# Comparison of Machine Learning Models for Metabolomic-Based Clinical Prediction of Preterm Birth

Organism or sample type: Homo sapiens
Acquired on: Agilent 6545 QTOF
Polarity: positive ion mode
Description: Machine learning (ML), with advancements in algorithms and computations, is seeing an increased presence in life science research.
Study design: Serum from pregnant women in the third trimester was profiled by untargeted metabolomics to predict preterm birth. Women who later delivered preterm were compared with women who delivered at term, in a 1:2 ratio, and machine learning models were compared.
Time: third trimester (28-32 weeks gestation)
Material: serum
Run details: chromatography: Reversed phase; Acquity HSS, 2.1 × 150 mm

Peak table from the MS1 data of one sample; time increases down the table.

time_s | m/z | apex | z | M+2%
211 | 114.092 | 2.8e3 | - | -
211 | 289.125 | 1.7e3 | - | -
211 | 197.128 | 1.1e3 | - | -
211 | 97.065 | 5.0e2 | - | -
211 | 185.115 | 2.7e3 | - | -
211 | 193.084 | 2.2e3 | - | -
211 | 172.053 | 1.3e3 | - | -
211 | 269.099 | 9.8e2 | - | -
211 | 321.150 | 6.7e2 | - | -
211 | 279.170 | 6.3e2 | - | -
212 | 236.128 | 2.6e3 | 1 | -
212 | 242.139 | 2.2e3 | 1 | -
212 | 173.108 | 1.1e3 | - | -
212 | 177.050 | 7.0e2 | - | -
212 | 127.039 | 6.7e2 | - | -
212 | 284.161 | 5.9e2 | - | -
212 | 167.031 | 6.2e2 | - | -
212 | 309.180 | 6.1e2 | - | -
213 | 102.091 | 1.4e3 | - | -
213 | 189.123 | 1.2e3 | - | -
213 | 167.067 | 1.1e3 | - | -
213 | 602.313 | 8.9e2 | - | -
213 | 115.075 | 8.0e2 | - | -
213 | 253.154 | 6.9e2 | - | -
213 | 258.106 | 5.7e2 | - | -
213 | 397.305 | 9.1e2 | - | -
213 | 388.183 | 6.5e2 | - | -
213 | 231.170 | 1.5e3 | - | -
213 | 319.076 | 6.4e2 | - | -
213 | 286.125 | 5.4e2 | - | -
214 | 144.174 | 3.9e3 | 1 | -
214 | 189.014 | 1.7e3 | - | -
214 | 337.172 | 1.4e3 | 1 | -
214 | 341.057 | 8.5e2 | - | -
214 | 85.012 | 6.7e2 | - | -
214 | 303.096 | 5.5e2 | - | -
214 | 131.036 | 3.5e3 | - | -
214 | 106.027 | 8.3e2 | - | -
214 | 575.303 | 6.2e2 | - | -
214 | 568.258 | 5.4e2 | - | -
214 | 479.123 | 3.2e3 | 1 | -
214 | 321.062 | 1.5e3 | - | -
214 | 203.000 | 1.3e3 | - | -
214 | 96.520 | 1.2e3 | - | -
214 | 126.039 | 9.6e2 | - | -
214 | 391.127 | 8.2e2 | - | -
214 | 138.091 | 8.1e2 | - | -
214 | 412.056 | 7.3e2 | - | -
214 | 260.011 | 5.8e2 | - | -
214 | 131.537 | 5.4e2 | - | -
214 | 97.991 | 5.1e2 | - | -
215 | 215.076 | 1.7e3 | - | -
215 | 379.133 | 1.7e3 | - | -
215 | 193.045 | 1.6e3 | - | -
215 | 226.016 | 1.4e3 | - | -
215 | 457.140 | 1.0e3 | - | -
215 | 283.165 | 6.0e2 | - | -
215 | 429.142 | 5.9e2 | - | -
215 | 631.167 | 5.7e2 | - | -
215 | 641.123 | 5.5e2 | - | -
215 | 215.023 | 5.2e2 | - | -
215 | 187.096 | 2.1e3 | - | -
215 | 94.018 | 1.1e3 | - | -
215 | 473.106 | 7.1e2 | - | -
215 | 315.052 | 6.1e2 | - | -
215 | 191.008 | 5.8e2 | - | -
215 | 114.531 | 5.0e2 | - | -
215 | 582.297 | 1.4e3 | 1 | -
215 | 285.118 | 1.2e3 | - | -
215 | 195.149 | 7.8e2 | - | -
215 | 103.089 | 6.0e2 | - | -
215 | 295.139 | 5.6e2 | - | -
216 | 273.157 | 1.7e3 | 1 | -
216 | 448.240 | 1.7e3 | 1 | -
216 | 410.228 | 1.7e3 | 1 | -
216 | 148.112 | 9.6e2 | - | -
216 | 165.138 | 7.5e2 | - | -
216 | 262.126 | 6.6e2 | - | -
216 | 291.133 | 6.4e2 | - | -
216 | 319.162 | 3.4e3 | 1 | -
216 | 130.086 | 8.8e2 | - | -
216 | 728.381 | 5.0e2 | - | -
216 | 418.228 | 3.5e3 | 1 | -
216 | 184.169 | 2.5e3 | 1 | -
216 | 693.366 | 8.1e2 | 1 | -
216 | 121.088 | 5.1e2 | - | -
216 | 345.151 | 5.0e2 | - | -
216 | 223.144 | 5.0e2 | - | -
217 | 158.118 | 2.5e3 | - | -
217 | 200.128 | 2.2e3 | - | -
217 | 182.080 | 2.1e3 | - | -
217 | 245.099 | 1.5e3 | - | -
217 | 168.100 | 1.1e3 | - | -
217 | 128.106 | 8.0e2 | - | -
217 | 132.102 | 2.4e3 | - | -
217 | 543.283 | 1.9e3 | 1 | -
217 | 617.314 | 1.8e3 | 1 | -
217 | 271.165 | 5.7e2 | - | -
217 | 154.084 | 3.2e3 | - | -
217 | 225.073 | 2.6e3 | - | -
